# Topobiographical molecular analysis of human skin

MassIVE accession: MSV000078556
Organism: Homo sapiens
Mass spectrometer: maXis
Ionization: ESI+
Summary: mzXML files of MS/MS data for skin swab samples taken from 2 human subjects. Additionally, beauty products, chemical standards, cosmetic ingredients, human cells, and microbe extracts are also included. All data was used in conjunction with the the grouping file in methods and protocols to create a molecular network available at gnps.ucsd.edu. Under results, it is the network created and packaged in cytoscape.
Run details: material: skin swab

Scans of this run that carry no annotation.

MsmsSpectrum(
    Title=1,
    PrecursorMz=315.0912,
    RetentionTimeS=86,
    moz=[105.0320, 106.0337, 123.0386, 149.0584, 149.1281, 150.0609, 163.0722, 166.0613, 174.9206, 177.0885, 196.1040, 217.1599, 231.1936, 272.2706, 273.2261, 313.0604, 313.3102],
    I=[24, 11, 5, 100, 6, 12, 9, 6, 6, 34, 6, 6, 5, 6, 5, 5, 5]
)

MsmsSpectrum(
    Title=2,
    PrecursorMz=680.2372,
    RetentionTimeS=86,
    moz=[170.0043, 197.0518, 337.0143, 337.1023, 338.1015, 338.1394, 339.1050, 365.1325, 366.1352, 367.1430, 383.0987, 486.9146, 532.9571, 588.0155, 615.4565],
    I=[5, 5, 7, 49, 25, 6, 4, 100, 25, 5, 5, 5, 5, 5, 6]
)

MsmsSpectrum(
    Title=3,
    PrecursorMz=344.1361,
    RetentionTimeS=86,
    moz=[105.0320, 106.0355, 110.0395, 130.0539, 138.9764, 145.0624, 159.0805, 163.0733, 164.0766, 165.0751, 183.0969, 185.0740, 209.1489, 233.0625, 234.0986, 291.1891, 309.1993, 331.0262],
    I=[42, 7, 4, 4, 4, 4, 4, 100, 18, 4, 7, 5, 4, 4, 4, 4, 4, 4]
)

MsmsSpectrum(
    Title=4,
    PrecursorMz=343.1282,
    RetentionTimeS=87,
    moz=[105.0317, 106.0355, 143.0345, 163.0742, 164.0754, 165.0812, 185.1137, 263.0496, 313.0884, 320.1673, 323.1625, 343.1333],
    I=[34, 9, 3, 100, 10, 3, 4, 3, 5, 3, 4, 6]
)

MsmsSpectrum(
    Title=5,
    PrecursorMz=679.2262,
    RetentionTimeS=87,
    moz=[149.0576, 150.0569, 165.0764, 217.0954, 243.0972, 251.0965, 317.1187, 337.1023, 338.1062, 339.0979, 365.1332, 366.1354, 407.0593, 439.0688, 487.8758, 503.9914, 629.3842, 638.3489],
    I=[7, 6, 5, 5, 14, 6, 9, 98, 7, 7, 100, 37, 6, 6, 6, 5, 6, 5]
)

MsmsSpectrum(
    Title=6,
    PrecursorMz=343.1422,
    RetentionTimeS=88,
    moz=[105.0321, 163.0740, 164.0777, 165.0789, 183.0958],
    I=[37, 100, 13, 5, 5]
)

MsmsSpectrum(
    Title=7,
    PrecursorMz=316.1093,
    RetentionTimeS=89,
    moz=[95.0545, 105.0312, 106.0363, 123.0409, 149.0587, 150.0628, 171.0974, 177.0895, 178.0928, 181.0367, 205.1743, 275.2015, 292.0209, 297.1976, 298.2473, 307.1436],
    I=[7, 42, 14, 7, 100, 16, 6, 26, 17, 6, 6, 6, 6, 7, 6, 6]
)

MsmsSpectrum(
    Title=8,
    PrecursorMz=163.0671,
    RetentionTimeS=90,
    moz=[97.1006, 100.9904, 105.0321, 105.0687, 106.0347, 115.9651, 123.0784, 125.9842, 127.0492, 137.0542, 138.0405, 139.0491, 143.9920, 147.0426, 161.0569, 161.1005],
    I=[5, 5, 100, 6, 18, 5, 5, 14, 5, 6, 6, 8, 9, 5, 7, 6]
)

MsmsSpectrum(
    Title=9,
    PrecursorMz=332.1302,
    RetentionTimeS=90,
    moz=[105.0321, 106.0364, 121.0969, 149.0579, 150.0617, 165.0381, 167.0646, 172.8626, 197.0100, 197.0407, 219.9581, 223.0650, 274.9938, 295.1960, 303.1879, 330.2158],
    I=[20, 3, 3, 100, 10, 3, 3, 4, 3, 3, 4, 4, 3, 3, 3, 4]
)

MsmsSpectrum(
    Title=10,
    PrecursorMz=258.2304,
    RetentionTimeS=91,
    moz=[99.0459, 105.0291, 108.0920, 109.0968, 113.0632, 117.0940, 126.0986, 163.0732, 164.0755, 173.1502, 197.0165, 197.0462, 209.0570, 217.0808, 223.1541, 238.2186, 239.1256, 245.0719],
    I=[14, 23, 15, 13, 15, 22, 16, 100, 22, 13, 15, 14, 16, 24, 15, 23, 28, 16]
)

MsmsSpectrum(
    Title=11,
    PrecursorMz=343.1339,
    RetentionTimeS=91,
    moz=[105.0321, 163.0734, 164.0768, 305.9532],
    I=[36, 100, 17, 3]
)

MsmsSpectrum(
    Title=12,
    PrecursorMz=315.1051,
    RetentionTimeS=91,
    moz=[105.0320, 148.8708, 149.0577, 151.0645, 177.0896, 178.0886, 179.0679, 218.8831, 225.1633, 273.0454, 297.0023, 297.2216, 309.1329, 313.1554, 313.1941],
    I=[57, 8, 100, 6, 36, 6, 5, 6, 5, 5, 5, 5, 6, 6, 5]
)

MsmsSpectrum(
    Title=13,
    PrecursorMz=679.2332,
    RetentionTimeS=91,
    moz=[105.0323, 188.9485, 301.1384, 312.9619, 319.0229, 336.1718, 337.1038, 338.1097, 359.9590, 365.1340, 366.1332, 367.1450, 448.0336, 544.0621, 555.6049, 574.9372, 640.2745],
    I=[5, 5, 4, 4, 4, 5, 40, 13, 5, 100, 26, 5, 4, 4, 5, 4, 4]
)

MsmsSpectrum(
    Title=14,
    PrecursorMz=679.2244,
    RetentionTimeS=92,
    moz=[139.1147, 163.0747, 191.0146, 336.2373, 337.1036, 338.1030, 365.1333, 366.1344, 367.1321, 370.9312, 381.0972, 397.2594, 449.5371, 540.6080, 570.8209, 592.1446, 636.4467, 677.5202],
    I=[4, 7, 3, 4, 55, 22, 100, 29, 4, 4, 4, 4, 5, 4, 4, 4, 4, 4]
)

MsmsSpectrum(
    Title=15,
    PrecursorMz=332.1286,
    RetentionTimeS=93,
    moz=[105.0316, 109.0988, 149.0583, 150.0614, 151.0132, 151.0669, 162.9909, 167.0697, 181.0794, 215.0205, 253.2149, 259.1656, 268.0648, 271.2807, 286.0450, 290.1383, 313.0709, 315.1075],
    I=[28, 5, 100, 16, 5, 5, 5, 4, 4, 4, 5, 4, 5, 4, 5, 5, 5, 6]
)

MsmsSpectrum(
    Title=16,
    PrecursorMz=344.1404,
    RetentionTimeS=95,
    moz=[105.0316, 106.0348, 121.0684, 163.0729, 164.0767, 165.0795, 170.0614, 177.1125, 214.1207, 229.1816, 254.8850, 283.1606, 284.0211, 295.1995, 319.1046, 324.0818, 329.0975, 335.2137],
    I=[31, 10, 4, 100, 16, 7, 4, 4, 4, 4, 5, 3, 3, 4, 3, 4, 5, 4]
)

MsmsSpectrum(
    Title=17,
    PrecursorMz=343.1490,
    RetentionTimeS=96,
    moz=[105.0313, 158.0939, 163.0729, 164.0782, 209.1459, 221.1152, 230.0099, 240.2311, 264.8939, 285.0538, 295.0898, 301.1335, 307.1852, 318.0646],
    I=[51, 9, 100, 15, 7, 8, 8, 6, 7, 8, 7, 5, 7, 9]
)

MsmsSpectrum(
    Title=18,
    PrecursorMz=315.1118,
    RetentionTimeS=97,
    moz=[105.0318, 106.0307, 138.9881, 149.0577, 149.0844, 150.0588, 151.0596, 158.9576, 175.0705, 177.0890, 178.0951, 193.0893, 247.0927, 295.0866, 295.1480, 298.2404, 313.2734, 315.1075],
    I=[27, 5, 5, 100, 6, 14, 6, 6, 6, 32, 6, 7, 5, 5, 6, 5, 5, 6]
)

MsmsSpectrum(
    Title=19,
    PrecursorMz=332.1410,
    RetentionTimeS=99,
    moz=[105.0320, 106.0348, 111.0429, 135.0483, 139.0046, 149.0580, 150.0615, 151.0586, 194.0466, 227.0199, 235.0092, 257.1725, 265.8692, 289.0627, 291.8920, 315.0407, 321.3747],
    I=[18, 20, 3, 4, 4, 100, 29, 7, 3, 4, 4, 4, 4, 3, 4, 4, 3]
)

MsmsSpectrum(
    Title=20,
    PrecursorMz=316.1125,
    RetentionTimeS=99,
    moz=[105.0035, 105.0318, 106.0373, 149.0576, 150.0606, 177.0896, 178.0898, 181.0502, 194.9671, 205.0804, 254.9042, 257.2426, 269.0817, 293.0549, 297.2492, 300.1183, 313.0290],
    I=[3, 26, 6, 100, 10, 23, 3, 3, 3, 3, 3, 3, 4, 4, 3, 3, 5]
)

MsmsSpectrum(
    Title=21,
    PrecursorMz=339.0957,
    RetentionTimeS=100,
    moz=[95.0836, 107.0877, 137.0581, 185.9788, 205.0776, 209.0628, 211.7593, 247.1367, 251.1756, 253.0114, 257.2451, 289.1641, 291.9532, 297.1156, 301.1352, 311.9746, 321.1324, 337.1032],
    I=[4, 5, 4, 4, 4, 4, 4, 4, 4, 4, 6, 4, 4, 4, 4, 4, 4, 100]
)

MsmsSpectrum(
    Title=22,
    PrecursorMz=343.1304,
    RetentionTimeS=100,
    moz=[105.0320, 106.0342, 110.0375, 117.0618, 162.9200, 163.0738, 164.0779, 165.0778, 185.0797, 229.0734, 280.9104, 298.1067, 303.1845, 307.1856, 317.1863, 325.2992, 341.2638],
    I=[51, 7, 4, 4, 3, 100, 24, 3, 4, 3, 3, 3, 6, 3, 3, 3, 4]
)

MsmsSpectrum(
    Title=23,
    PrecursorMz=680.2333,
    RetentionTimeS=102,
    moz=[166.9798, 227.0616, 237.0127, 262.1057, 337.1023, 338.1060, 339.1053, 350.9742, 365.1333, 366.1375, 367.1429, 398.2369, 578.8194, 637.3346],
    I=[8, 6, 7, 7, 98, 8, 8, 6, 100, 44, 13, 4, 6, 6]
)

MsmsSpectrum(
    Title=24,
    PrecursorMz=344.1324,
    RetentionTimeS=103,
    moz=[105.0319, 106.0359, 110.0464, 117.0671, 163.0732, 164.0751, 165.0800, 171.1001, 193.0452, 197.0016, 209.1547, 212.1702, 283.0336, 301.1178, 319.1402],
    I=[49, 9, 5, 6, 100, 20, 6, 6, 5, 5, 5, 5, 4, 4, 5]
)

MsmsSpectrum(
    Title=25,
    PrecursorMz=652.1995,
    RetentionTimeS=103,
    moz=[105.0297, 163.0773, 189.1426, 233.0741, 275.0399, 303.2190, 311.2900, 312.0482, 337.1022, 337.2152, 338.1056, 339.1110, 344.9737, 355.1958, 359.2654, 365.1306, 537.6537, 580.2602],
    I=[4, 3, 4, 4, 4, 4, 4, 3, 100, 5, 30, 11, 4, 3, 4, 10, 4, 5]
)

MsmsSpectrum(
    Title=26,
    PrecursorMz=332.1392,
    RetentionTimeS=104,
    moz=[105.0321, 137.0603, 149.0586, 150.0609, 151.0597, 216.0539, 243.0251, 313.2082],
    I=[17, 3, 100, 16, 3, 3, 3, 4]
)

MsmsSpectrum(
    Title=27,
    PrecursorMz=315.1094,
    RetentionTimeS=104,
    moz=[105.0326, 106.0378, 149.0586, 150.0619, 160.0499, 177.0900, 178.0947, 193.1198, 211.0741, 230.8914, 237.1383, 240.0341, 263.0755, 265.0139, 267.0731, 295.0331, 297.9693, 299.3643],
    I=[38, 7, 100, 9, 8, 50, 15, 6, 6, 6, 7, 6, 6, 7, 7, 7, 6, 6]
)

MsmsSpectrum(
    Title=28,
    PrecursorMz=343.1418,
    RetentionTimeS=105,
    moz=[105.0312, 117.0639, 119.0512, 149.0625, 163.0735, 164.0768, 165.0789, 177.0940, 181.0474, 207.0524, 263.2109, 299.1028, 308.8882, 334.2025, 340.3549, 341.0852],
    I=[50, 3, 4, 3, 100, 23, 9, 3, 4, 4, 3, 3, 3, 3, 3, 3]
)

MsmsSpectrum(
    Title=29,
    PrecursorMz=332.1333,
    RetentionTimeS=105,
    moz=[105.0322, 105.0625, 106.0363, 125.0914, 149.0578, 150.0595, 151.0645, 153.0700, 158.0615, 165.0483, 200.0015, 207.1325, 248.1001, 256.9937, 258.2159, 290.0266, 303.1047, 304.0781],
    I=[27, 4, 7, 4, 100, 18, 4, 4, 5, 4, 4, 4, 4, 4, 4, 4, 4, 4]
)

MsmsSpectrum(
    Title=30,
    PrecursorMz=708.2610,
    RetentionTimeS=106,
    moz=[163.0751, 168.0116, 221.0741, 237.0372, 345.1953, 365.1339, 366.1350, 367.1387, 369.2714, 379.4380, 382.0139, 452.9752, 453.3942, 454.9789, 475.1288, 483.2498, 564.1904, 640.0382],
    I=[4, 4, 5, 4, 3, 100, 34, 11, 3, 4, 4, 4, 3, 4, 4, 4, 3, 4]
)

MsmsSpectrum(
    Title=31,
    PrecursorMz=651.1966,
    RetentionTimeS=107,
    moz=[149.0554, 202.9790, 204.9324, 248.9371, 305.0499, 309.1716, 317.1297, 337.1049, 338.1038, 339.1070, 345.2177, 365.1370, 398.0766, 406.2899, 462.8027, 537.2024, 585.4203, 594.2129],
    I=[8, 6, 6, 7, 6, 7, 6, 100, 25, 9, 6, 11, 7, 7, 7, 8, 7, 6]
)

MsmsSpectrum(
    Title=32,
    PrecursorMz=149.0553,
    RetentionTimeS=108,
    moz=[96.9617, 105.0317, 105.0647, 107.0816, 109.0387, 113.9629, 115.0379, 121.0336, 130.0813, 132.0022, 147.1223, 149.0592],
    I=[5, 53, 6, 6, 5, 6, 5, 6, 6, 5, 5, 100]
)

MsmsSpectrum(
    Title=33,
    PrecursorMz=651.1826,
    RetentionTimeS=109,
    moz=[149.0554, 168.9743, 217.0311, 233.0794, 261.1090, 265.1273, 292.9698, 337.1027, 338.1049, 339.1045, 365.1308, 365.4495, 366.1377, 509.1288, 549.7021],
    I=[4, 5, 4, 4, 4, 5, 4, 100, 18, 6, 11, 4, 6, 4, 4]
)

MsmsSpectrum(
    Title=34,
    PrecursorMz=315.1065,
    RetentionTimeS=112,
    moz=[95.0835, 105.0311, 106.0342, 125.1315, 147.0450, 149.0579, 150.0593, 159.1206, 172.1158, 177.0898, 197.0044, 253.0189, 264.9135, 271.2514, 275.0168, 279.2400, 295.2950, 313.1483],
    I=[5, 33, 16, 6, 5, 100, 14, 6, 6, 53, 6, 5, 5, 6, 5, 7, 5, 7]
)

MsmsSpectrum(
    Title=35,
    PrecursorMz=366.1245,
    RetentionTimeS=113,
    moz=[127.0425, 167.0621, 185.0812, 188.8857, 196.8677, 204.0737, 220.0613, 243.1014, 245.1030, 247.9343, 275.1092, 285.0071, 285.2735, 286.8775, 322.0272, 322.1235, 363.2291],
    I=[29, 27, 33, 26, 26, 22, 22, 100, 23, 30, 22, 29, 38, 17, 22, 22, 19]
)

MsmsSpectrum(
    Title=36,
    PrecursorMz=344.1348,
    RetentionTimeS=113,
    moz=[105.0322, 106.0335, 107.0815, 109.0262, 110.0354, 115.9758, 125.0582, 128.0574, 129.8727, 137.0542, 147.0306, 163.0727, 164.0757, 185.0784, 205.0690, 276.1093, 285.2791, 299.1030],
    I=[54, 7, 5, 5, 4, 5, 6, 4, 4, 6, 5, 100, 16, 11, 5, 7, 5, 5]
)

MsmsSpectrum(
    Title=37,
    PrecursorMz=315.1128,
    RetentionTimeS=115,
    moz=[105.0310, 106.0349, 123.0480, 143.9921, 148.9850, 149.0190, 149.0583, 150.0643, 156.0733, 157.1057, 177.0899, 178.0959, 179.0228, 194.0548, 229.0674, 295.0868, 301.1283, 313.1581],
    I=[30, 7, 6, 6, 5, 6, 100, 7, 6, 7, 28, 11, 6, 9, 6, 9, 5, 6]
)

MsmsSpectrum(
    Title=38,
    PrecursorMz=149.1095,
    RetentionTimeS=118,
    moz=[105.0328, 106.0333, 113.0612, 113.9593, 126.9978, 128.9477, 140.0450],
    I=[100, 64, 33, 32, 27, 25, 41]
)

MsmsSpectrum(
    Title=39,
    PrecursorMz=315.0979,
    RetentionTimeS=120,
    moz=[91.0560, 105.0326, 110.0751, 111.0807, 149.0583, 150.0607, 157.0485, 177.0877, 178.0930, 216.1271, 237.1017, 254.0512, 270.1395, 272.2742, 277.0789, 289.0729, 295.0460, 312.8849],
    I=[4, 28, 5, 4, 100, 13, 6, 20, 7, 5, 5, 5, 5, 8, 4, 5, 5, 6]
)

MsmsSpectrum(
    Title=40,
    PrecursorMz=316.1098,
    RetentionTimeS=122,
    moz=[105.0323, 106.0341, 123.0475, 149.0578, 150.0606, 171.0956, 177.0880, 178.0982, 217.0838, 219.0744, 224.0698, 227.0078, 230.9549, 236.0099, 238.1036, 280.8770, 281.1802, 314.1519],
    I=[38, 13, 9, 100, 16, 23, 28, 7, 6, 7, 6, 7, 6, 6, 6, 6, 6, 6]
)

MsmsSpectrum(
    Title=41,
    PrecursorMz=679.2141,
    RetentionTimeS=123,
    moz=[105.0300, 106.0349, 197.0017, 315.1148, 316.1250, 335.0393, 337.1018, 338.1046, 344.1583, 354.0540, 358.9641, 365.0847, 365.1347, 366.1357, 367.1376, 398.1082, 516.2550, 676.6310],
    I=[4, 4, 4, 4, 4, 4, 62, 21, 8, 4, 4, 4, 100, 36, 5, 4, 4, 4]
)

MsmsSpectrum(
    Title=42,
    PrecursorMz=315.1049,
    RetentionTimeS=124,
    moz=[105.0332, 122.9660, 123.0431, 149.0577, 149.1161, 150.0601, 160.0248, 177.0878, 189.0306, 199.1001, 209.0772, 241.0611, 247.0367, 251.0871, 276.0202, 279.0906, 279.1272, 280.0580],
    I=[38, 6, 9, 100, 7, 6, 6, 35, 6, 6, 6, 6, 7, 6, 7, 6, 7, 7]
)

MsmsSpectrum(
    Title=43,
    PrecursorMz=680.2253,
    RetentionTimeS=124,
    moz=[127.9652, 163.0698, 181.0502, 237.0343, 336.2012, 337.1022, 338.1049, 340.1167, 343.1521, 349.1629, 365.1333, 366.1371, 366.1948, 367.1299, 368.1415, 441.0587, 455.0596, 651.0555],
    I=[4, 5, 4, 5, 4, 56, 18, 4, 4, 5, 100, 26, 4, 6, 4, 4, 4, 4]
)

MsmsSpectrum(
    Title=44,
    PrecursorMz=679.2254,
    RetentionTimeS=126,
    moz=[137.0567, 288.9986, 337.1026, 338.1088, 359.0623, 365.1340, 366.1365, 366.2027, 367.1433, 511.0331, 556.2806],
    I=[4, 3, 58, 13, 3, 100, 17, 3, 11, 3, 3]
)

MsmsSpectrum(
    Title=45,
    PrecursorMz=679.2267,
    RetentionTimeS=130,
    moz=[105.0260, 149.0536, 183.0622, 215.0237, 220.9826, 294.1860, 335.1231, 337.1010, 337.2312, 338.1020, 365.1332, 366.1381, 367.1376, 368.1493, 378.1575, 464.0869, 624.2382, 651.5734],
    I=[5, 8, 5, 5, 5, 4, 5, 73, 5, 18, 100, 27, 11, 4, 5, 5, 4, 5]
)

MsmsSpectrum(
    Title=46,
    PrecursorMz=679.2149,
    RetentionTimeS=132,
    moz=[155.1285, 164.0806, 185.0798, 225.1218, 231.0548, 337.1024, 338.1075, 339.1039, 364.7051, 365.1331, 366.1369, 367.1620, 418.0679, 504.5279, 535.0436, 566.1619, 577.5245, 641.0200],
    I=[5, 4, 5, 5, 4, 39, 21, 5, 5, 100, 43, 5, 5, 4, 5, 5, 5, 4]
)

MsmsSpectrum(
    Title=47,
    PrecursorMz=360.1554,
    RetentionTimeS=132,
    moz=[105.0321, 163.0733, 164.0763, 167.0708, 206.9954, 341.2361],
    I=[37, 100, 10, 5, 3, 3]
)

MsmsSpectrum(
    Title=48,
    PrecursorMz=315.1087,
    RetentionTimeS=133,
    moz=[105.0315, 112.9872, 137.0566, 149.0580, 150.0624, 163.0724, 177.0887, 192.0439, 194.0575, 195.0575, 197.0754, 197.1162, 235.0063, 256.0706, 263.0298, 263.0842, 270.8490, 313.1461],
    I=[35, 6, 5, 100, 18, 6, 11, 6, 13, 6, 9, 6, 7, 6, 6, 6, 6, 7]
)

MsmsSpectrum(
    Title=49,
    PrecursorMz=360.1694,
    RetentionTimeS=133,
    moz=[96.9695, 105.0321, 106.0344, 123.0416, 147.0090, 149.0603, 163.0738, 163.1331, 164.0777, 165.0770, 198.0356, 331.2328, 345.1346],
    I=[3, 24, 12, 5, 3, 5, 100, 3, 14, 5, 3, 3, 5]
)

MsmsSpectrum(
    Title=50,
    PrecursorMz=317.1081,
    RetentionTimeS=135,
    moz=[105.0321, 149.0579, 150.0606, 151.0667, 167.0687, 170.0504, 177.0891, 178.0931, 182.0535, 185.0845, 194.0558, 197.0768, 198.0796, 209.0779, 227.0868, 263.0881, 281.1022, 299.1100],
    I=[26, 100, 6, 7, 7, 9, 42, 13, 6, 6, 13, 18, 7, 28, 10, 12, 9, 8]
)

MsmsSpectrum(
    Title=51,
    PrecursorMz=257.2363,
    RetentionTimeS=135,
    moz=[105.0322, 107.0528, 115.0784, 117.0890, 122.1011, 135.1141, 137.0542, 163.0751, 201.0433, 203.1461, 219.2158, 227.0678, 237.2149, 239.1272, 240.1337, 241.1413, 255.0884, 255.2313],
    I=[42, 21, 21, 22, 49, 22, 20, 100, 24, 23, 22, 22, 23, 79, 30, 24, 24, 30]
)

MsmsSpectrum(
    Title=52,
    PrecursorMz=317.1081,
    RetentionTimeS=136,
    moz=[105.0314, 136.0551, 149.0582, 150.0627, 153.0568, 167.0666, 177.0881, 194.0555, 195.0697, 197.0818, 209.0767, 233.0126, 263.0901, 279.1464, 281.0984, 285.1379, 296.1258, 315.2020],
    I=[39, 6, 100, 11, 6, 8, 44, 22, 6, 20, 7, 6, 16, 6, 11, 5, 5, 8]
)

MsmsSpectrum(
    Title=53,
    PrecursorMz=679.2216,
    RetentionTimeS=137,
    moz=[105.0309, 157.0658, 177.0067, 216.9783, 243.1057, 295.0730, 328.1208, 328.1821, 331.0698, 337.1016, 338.1050, 346.1305, 365.1336, 366.1350, 367.0930, 523.0803, 532.6085, 564.2990],
    I=[4, 4, 4, 4, 4, 4, 4, 4, 4, 52, 14, 4, 100, 42, 4, 4, 5, 5]
)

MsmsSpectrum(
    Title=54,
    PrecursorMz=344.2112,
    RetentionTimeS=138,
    moz=[105.0315, 106.0334, 133.0834, 151.0353, 163.0740, 164.0779, 177.1096, 181.0529, 182.0655, 185.0784, 204.0398, 239.1461, 249.0878, 253.1108, 269.1078, 283.0739, 327.0801, 327.1981],
    I=[32, 7, 4, 4, 100, 14, 4, 5, 4, 4, 5, 4, 4, 5, 5, 4, 6, 5]
)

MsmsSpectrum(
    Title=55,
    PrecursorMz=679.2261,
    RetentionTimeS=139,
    moz=[149.0530, 161.0880, 167.0699, 269.1763, 327.1658, 337.1047, 338.1096, 365.1348, 366.1393, 383.1107, 395.1190, 414.2473, 528.1127, 563.1854, 614.5105, 614.6781, 642.0068, 659.5448],
    I=[5, 5, 5, 5, 6, 75, 14, 100, 46, 6, 8, 6, 5, 6, 7, 6, 6, 6]
)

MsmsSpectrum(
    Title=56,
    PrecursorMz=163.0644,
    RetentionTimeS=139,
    moz=[100.0934, 102.0462, 105.0317, 105.0796, 106.0360, 113.0316, 118.0426, 123.0432, 130.0472, 139.9784, 146.0560, 152.0510, 160.0727, 161.0400, 161.0627, 161.0955],
    I=[6, 7, 100, 7, 8, 6, 8, 6, 6, 12, 6, 7, 6, 7, 6, 5]
)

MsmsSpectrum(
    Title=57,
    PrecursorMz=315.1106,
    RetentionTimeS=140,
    moz=[105.0327, 106.0308, 109.0284, 115.0741, 123.0785, 141.0538, 149.0579, 150.0607, 151.0647, 166.0768, 177.0894, 178.0913, 193.1365, 203.1008, 211.0829, 227.0589, 282.0612, 313.0607],
    I=[27, 7, 7, 7, 10, 6, 100, 20, 6, 7, 36, 8, 7, 6, 8, 6, 7, 7]
)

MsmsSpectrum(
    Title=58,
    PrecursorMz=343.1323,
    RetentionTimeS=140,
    moz=[91.0503, 105.0322, 106.0337, 107.0857, 135.9926, 136.0483, 151.0744, 153.9619, 163.0381, 163.0735, 164.0780, 181.0469, 182.0484, 182.0709, 285.0677, 297.0539, 319.0374, 324.1000],
    I=[8, 40, 7, 4, 4, 4, 4, 4, 4, 100, 13, 7, 4, 4, 4, 4, 4, 4]
)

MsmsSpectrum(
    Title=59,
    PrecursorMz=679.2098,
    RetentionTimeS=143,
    moz=[105.0325, 149.0603, 158.1166, 163.0723, 195.0948, 236.0956, 259.0090, 261.1103, 307.7226, 337.1004, 338.1044, 359.1149, 365.1331, 366.1360, 367.1390, 449.0488, 467.6656, 511.0867],
    I=[7, 7, 8, 6, 6, 7, 6, 6, 6, 81, 18, 6, 100, 25, 7, 7, 6, 7]
)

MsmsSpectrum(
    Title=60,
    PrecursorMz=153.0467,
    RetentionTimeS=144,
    moz=[93.0329, 94.0384, 104.0178, 106.9890, 108.0817, 110.0333, 111.0784, 113.9635, 116.0016, 125.0576, 126.0613, 135.0507, 135.0800, 138.0102, 139.9744, 148.9923, 151.0632, 151.1306],
    I=[54, 12, 13, 13, 13, 14, 14, 13, 13, 100, 40, 14, 25, 14, 13, 13, 14, 14]
)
